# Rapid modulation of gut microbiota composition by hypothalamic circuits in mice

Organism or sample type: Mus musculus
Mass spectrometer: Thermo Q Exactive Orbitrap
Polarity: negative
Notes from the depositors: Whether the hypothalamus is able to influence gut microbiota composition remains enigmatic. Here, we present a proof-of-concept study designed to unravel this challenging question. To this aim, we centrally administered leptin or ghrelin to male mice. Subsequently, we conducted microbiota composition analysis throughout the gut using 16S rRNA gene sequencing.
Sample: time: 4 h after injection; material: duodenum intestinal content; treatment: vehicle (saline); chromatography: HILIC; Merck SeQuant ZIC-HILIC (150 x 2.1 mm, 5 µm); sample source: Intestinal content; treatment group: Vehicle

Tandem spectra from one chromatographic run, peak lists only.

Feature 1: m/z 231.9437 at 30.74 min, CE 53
major (> 25 %): 61.9883 | minor (≤ 25 %): 83.0341, 91.9883, 91.9935, 99.9269, 172.0005

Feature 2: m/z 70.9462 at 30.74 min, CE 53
major (> 25 %): 51.8247, 53.1917, 58.0884, 60.1217, 65.5350, 66.0054

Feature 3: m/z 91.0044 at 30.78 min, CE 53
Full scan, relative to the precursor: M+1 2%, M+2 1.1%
major (> 25 %): 56.3193, 57.0451

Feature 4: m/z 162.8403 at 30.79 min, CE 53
major (> 25 %): 61.9884 | minor (≤ 25 %): 58.0118, 114.3692, 143.4964, 162.8406

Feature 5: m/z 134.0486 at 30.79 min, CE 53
major (> 25 %): 60.9254, 77.1059, 91.9911, 107.0372, 134.0487

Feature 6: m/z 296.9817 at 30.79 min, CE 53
major (> 25 %): 68.9959, 77.0850, 79.9579, 183.0130 | minor (≤ 25 %): 60.9844, 63.0437

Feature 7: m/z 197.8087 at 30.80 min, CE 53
major (> 25 %): 59.9254, 61.9885, 91.9918, 162.8402

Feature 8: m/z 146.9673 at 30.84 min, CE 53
major (> 25 %): 61.9883

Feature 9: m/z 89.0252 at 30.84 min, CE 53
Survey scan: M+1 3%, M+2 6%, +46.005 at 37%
major (> 25 %): 89.0251

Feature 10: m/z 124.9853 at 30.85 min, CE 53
major (> 25 %): 61.9884 | minor (≤ 25 %): 96.9610

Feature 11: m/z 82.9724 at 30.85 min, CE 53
major (> 25 %): 59.0598, 65.8940

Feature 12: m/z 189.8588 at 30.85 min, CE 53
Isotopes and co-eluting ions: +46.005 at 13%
major (> 25 %): 61.9884, 143.8669, 161.8769 | minor (≤ 25 %): 57.9547, 76.9482, 177.1584

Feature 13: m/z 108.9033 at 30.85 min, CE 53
major (> 25 %): 50.7019, 58.6124, 60.2092, 64.7774, 65.6213, 70.9268, 73.3043, 78.6662, 82.7644, 88.6662, 89.5674, 89.6660, 91.9941

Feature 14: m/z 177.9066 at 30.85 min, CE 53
major (> 25 %): 61.9883 | minor (≤ 25 %): 65.0335, 91.9931, 101.8858, 144.0197, 165.8193, 166.1260

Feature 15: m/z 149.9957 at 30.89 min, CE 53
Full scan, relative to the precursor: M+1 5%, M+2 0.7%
major (> 25 %): 106.0061, 149.9959 | minor (≤ 25 %): 50.6420, 117.4613, 121.7230

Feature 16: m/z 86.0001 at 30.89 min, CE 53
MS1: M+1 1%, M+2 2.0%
major (> 25 %): 86.0002 | minor (≤ 25 %): 65.1481, 72.8835, 79.2017, 83.7627

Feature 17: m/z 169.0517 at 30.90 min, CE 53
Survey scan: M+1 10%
major (> 25 %): 56.3752, 61.6204, 64.6743, 73.6200, 79.9581, 85.0301, 102.6798, 117.1993

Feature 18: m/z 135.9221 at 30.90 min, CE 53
major (> 25 %): 61.9883 | minor (≤ 25 %): 63.9268, 65.0145

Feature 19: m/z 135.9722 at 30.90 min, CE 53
major (> 25 %): 61.9884 | minor (≤ 25 %): 51.9793, 69.0029, 91.9912, 135.9723

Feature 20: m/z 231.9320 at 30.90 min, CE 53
major (> 25 %): 61.9884, 99.9269 | minor (≤ 25 %): 57.0166, 130.9795

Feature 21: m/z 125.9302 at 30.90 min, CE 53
major (> 25 %): 58.5455, 64.6431, 65.9988, 78.8059, 82.5654, 88.8201, 91.3045, 91.9914, 125.9305

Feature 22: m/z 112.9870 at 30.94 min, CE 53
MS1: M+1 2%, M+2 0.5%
major (> 25 %): 68.9959 | minor (≤ 25 %): 112.9871

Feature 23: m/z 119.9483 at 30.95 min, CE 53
major (> 25 %): 61.9883

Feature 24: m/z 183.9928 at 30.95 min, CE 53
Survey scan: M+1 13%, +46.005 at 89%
major (> 25 %): 68.9959, 69.9993 | minor (≤ 25 %): 112.9870, 113.9905

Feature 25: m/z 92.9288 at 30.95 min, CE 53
major (> 25 %): 64.0068, 65.0145, 65.9988, 92.9289

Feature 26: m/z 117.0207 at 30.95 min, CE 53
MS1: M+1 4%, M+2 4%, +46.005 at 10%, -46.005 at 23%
major (> 25 %): 73.0297, 99.9269, 117.0207 | minor (≤ 25 %): 78.9031

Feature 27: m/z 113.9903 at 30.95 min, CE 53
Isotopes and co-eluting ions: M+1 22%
major (> 25 %): 60.0405, 68.9958, 69.9994, 91.9912

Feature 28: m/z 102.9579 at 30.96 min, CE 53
major (> 25 %): 59.0138, 61.9886, 91.9890, 91.9938

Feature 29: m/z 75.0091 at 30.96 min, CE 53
major (> 25 %): 72.0099, 75.0091

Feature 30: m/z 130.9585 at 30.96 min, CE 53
major (> 25 %): 52.8514, 53.6168, 53.8006, 75.8524, 89.6443, 91.9919, 93.0219, 103.1625

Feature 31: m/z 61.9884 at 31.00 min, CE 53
major (> 25 %): 61.9883

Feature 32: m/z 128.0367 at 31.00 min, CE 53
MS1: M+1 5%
major (> 25 %): 128.0367 | minor (≤ 25 %): 51.8304, 91.3063, 91.9912, 122.6842

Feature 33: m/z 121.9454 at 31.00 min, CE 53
major (> 25 %): 61.9883 | minor (≤ 25 %): 91.9926

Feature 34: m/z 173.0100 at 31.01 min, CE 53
major (> 25 %): 70.0716, 91.1245, 132.0181, 170.7983

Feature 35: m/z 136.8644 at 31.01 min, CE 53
major (> 25 %): 91.9890, 136.8641 | minor (≤ 25 %): 65.9987, 66.0075

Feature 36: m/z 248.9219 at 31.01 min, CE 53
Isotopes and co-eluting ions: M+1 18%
major (> 25 %): 91.9926, 97.8996, 99.9269, 159.1999

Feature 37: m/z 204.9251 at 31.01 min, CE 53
major (> 25 %): 61.9884 | minor (≤ 25 %): 77.9107, 91.9925, 107.0605, 112.1292, 135.8943, 148.1345, 148.8484, 156.9986

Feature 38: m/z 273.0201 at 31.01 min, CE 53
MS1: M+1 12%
major (> 25 %): 68.9959, 133.0689, 213.8622, 232.9299

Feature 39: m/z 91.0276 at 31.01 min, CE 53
major (> 25 %): 54.1998, 60.2007, 61.6339, 62.7844, 72.0743, 78.4458, 79.4000, 80.8534, 86.9171

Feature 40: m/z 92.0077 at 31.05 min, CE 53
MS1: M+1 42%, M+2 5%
major (> 25 %): 67.8125, 73.7654, 77.7157, 79.0561
